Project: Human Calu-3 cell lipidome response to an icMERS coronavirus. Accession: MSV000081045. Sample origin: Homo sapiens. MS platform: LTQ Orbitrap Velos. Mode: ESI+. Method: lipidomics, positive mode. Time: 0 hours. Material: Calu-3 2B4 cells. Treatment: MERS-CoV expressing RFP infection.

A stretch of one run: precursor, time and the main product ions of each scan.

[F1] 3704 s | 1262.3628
1175.1348 = 100
1101.1290 = 18
1173.0997 = 13
1173.9473 = 12
1087.9963 = 11
938.7234 = 9
1100.0200 = 9
671.0984 = 9
966.2443 = 7
1175.9335 = 7

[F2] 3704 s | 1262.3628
1174.1306 = 100
1100.1310 = 41
1086.0094 = 21
1173.0961 = 19
1012.2435 = 13
1244.1013 = 10
878.1390 = 9
1085.1074 = 8
1010.3212 = 8
851.0610 = 7

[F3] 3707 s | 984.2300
371.0771 = 100
877.3235 = 97
861.4023 = 88
447.2147 = 83
355.1273 = 65
373.0740 = 65
838.5411 = 62
281.0790 = 62
356.1829 = 48
429.0284 = 48

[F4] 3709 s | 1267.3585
1179.0593 = 100
1251.3517 = 94
1252.1797 = 31
1120.3181 = 27
1178.1721 = 24
1119.1984 = 18
1105.2664 = 16
1128.2111 = 15
1177.0792 = 15
1250.1539 = 14

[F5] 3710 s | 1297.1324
1263.0378 = 100
1248.9957 = 20
1265.0133 = 17
1175.0609 = 16
1263.8418 = 3
1261.8120 = 3
1191.1766 = 3
1174.1440 = 3
1160.9750 = 2
1281.1356 = 2

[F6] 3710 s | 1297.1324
1262.0051 = 100
1247.9834 = 24
1263.9657 = 20
1174.0349 = 17
1262.7211 = 4
1260.8655 = 4
1190.0714 = 3
1159.9900 = 3
1173.1083 = 3
1280.0515 = 3

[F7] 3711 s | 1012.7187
1012.7222 = 100
850.6706 = 11
851.6758 = 1

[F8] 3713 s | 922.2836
355.0685 = 100
341.0165 = 47
281.0501 = 34
285.0087 = 25
266.9982 = 24
359.0273 = 22
299.0604 = 15
429.0867 = 13
223.0630 = 13
149.0444 = 10

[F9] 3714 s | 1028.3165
965.1345 = 100
429.1691 = 61
505.1049 = 54
503.0718 = 54
430.1744 = 45
431.1290 = 38
504.1428 = 38
281.0309 = 32
355.2302 = 23
1010.9448 = 22

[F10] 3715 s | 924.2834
355.0684 = 100
281.0500 = 96
285.0085 = 95
266.9981 = 90
341.0165 = 80
357.0665 = 53
299.0603 = 48
359.0271 = 45
356.0689 = 44
149.0443 = 43

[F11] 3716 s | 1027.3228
964.2951 = 100
503.1752 = 89
430.1904 = 75
504.1586 = 52
429.1897 = 42
355.0981 = 39
963.5248 = 29
281.0263 = 28
1009.9406 = 22
371.1629 = 22

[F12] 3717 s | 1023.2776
937.1682 = 100
936.2214 = 77
1005.9551 = 61
803.0590 = 56
963.8346 = 52
964.7006 = 48
838.8026 = 48
751.5782 = 47
1006.6887 = 44
744.0303 = 38

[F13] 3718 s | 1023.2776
963.7339 = 100
964.6544 = 76
839.8071 = 27
1005.8004 = 25
1004.9233 = 24
390.1540 = 24
938.7121 = 16
838.7524 = 15
970.2448 = 14
935.2315 = 13

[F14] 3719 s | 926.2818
373.0930 = 100
447.1596 = 92
357.0659 = 70
372.0723 = 58
355.0172 = 53
371.0865 = 52
431.0921 = 50
356.0459 = 44
446.1091 = 40
449.0632 = 39

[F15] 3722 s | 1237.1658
1203.0066 = 100
1188.9674 = 88
1101.0068 = 39
1115.0261 = 25
1205.0603 = 21
1221.1113 = 14
1026.9872 = 6
1204.3033 = 5
1100.0199 = 5
1114.2155 = 4

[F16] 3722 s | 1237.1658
1188.0476 = 100
1202.1245 = 98
1100.0999 = 34
1114.1284 = 26
1204.2002 = 22
1220.1843 = 13
1026.1349 = 7
1219.5701 = 6
1099.1259 = 5
1203.4690 = 5

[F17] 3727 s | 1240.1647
1191.0311 = 100
1204.9966 = 71
1103.0623 = 35
1207.0697 = 30
1117.0754 = 20
1222.9839 = 17
1190.1091 = 10
1102.0300 = 7
1205.9159 = 5
1029.0651 = 4

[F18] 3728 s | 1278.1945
957.1038 = 100
1261.2206 = 77
794.9590 = 75
838.8129 = 57
1116.2917 = 56
996.8882 = 49
1198.3406 = 46
1246.3397 = 46
993.8679 = 45
1216.3827 = 44

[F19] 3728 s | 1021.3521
390.0331 = 100
330.9593 = 91
838.5936 = 37
389.0328 = 25
962.5853 = 24
329.9589 = 19
918.5511 = 16
836.5857 = 12
388.0345 = 8
587.4766 = 8

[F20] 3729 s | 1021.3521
962.6209 = 100
961.5756 = 30
390.0105 = 24
838.6851 = 12
1003.7491 = 10
389.0858 = 10
330.9310 = 9
839.7641 = 8
1002.8162 = 5
330.0018 = 3

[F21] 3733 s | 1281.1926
1193.0157 = 100
1220.9149 = 84
840.7947 = 76
1245.9827 = 69
1012.0383 = 68
1263.8268 = 67
846.5237 = 60
743.5892 = 55
808.9659 = 50
1105.1133 = 49

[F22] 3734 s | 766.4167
723.5373 = 100
707.5392 = 64
625.5583 = 28
668.5986 = 21
183.9640 = 17
748.7283 = 6
641.6797 = 5
406.3737 = 4
749.6190 = 4
643.6577 = 4

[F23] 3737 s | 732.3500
184.0726 = 100
732.3508 = 98

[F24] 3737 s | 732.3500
184.0187 = 100
714.7168 = 8
713.7347 = 6

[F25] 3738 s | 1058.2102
721.6115 = 100
459.3389 = 85
1041.8120 = 72
999.8016 = 62
1024.0945 = 43
1040.8501 = 42
971.1912 = 42
457.2564 = 38
723.7869 = 33
1002.1589 = 26

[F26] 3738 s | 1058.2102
970.1700 = 100
896.7083 = 85
1041.0339 = 75
1022.9146 = 63
997.8996 = 61
1040.0782 = 56
998.8907 = 51
355.1654 = 40
481.3342 = 39
969.2537 = 38

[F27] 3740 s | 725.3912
351.3521 = 100
708.4206 = 28
333.3560 = 28
340.0426 = 25
707.8099 = 7
706.1236 = 2
707.0482 = 1

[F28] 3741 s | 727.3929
351.3829 = 100
710.4211 = 77
352.3627 = 48
709.5933 = 27
342.1371 = 22
335.4167 = 17
340.0901 = 15
341.0763 = 12
708.0928 = 3
639.4608 = 2

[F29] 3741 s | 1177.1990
1142.9805 = 100
1161.1691 = 67
1128.9689 = 58
1041.2111 = 33
1055.2015 = 19
1145.0647 = 18
1143.8969 = 13
1160.0410 = 12
953.0596 = 10
967.1717 = 7

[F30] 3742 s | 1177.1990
1142.1013 = 100
1128.0896 = 81
1040.0974 = 41
1160.1570 = 41
1144.1033 = 25
966.1563 = 17
1054.1250 = 14
952.1578 = 11
1158.8743 = 9
1015.0163 = 7
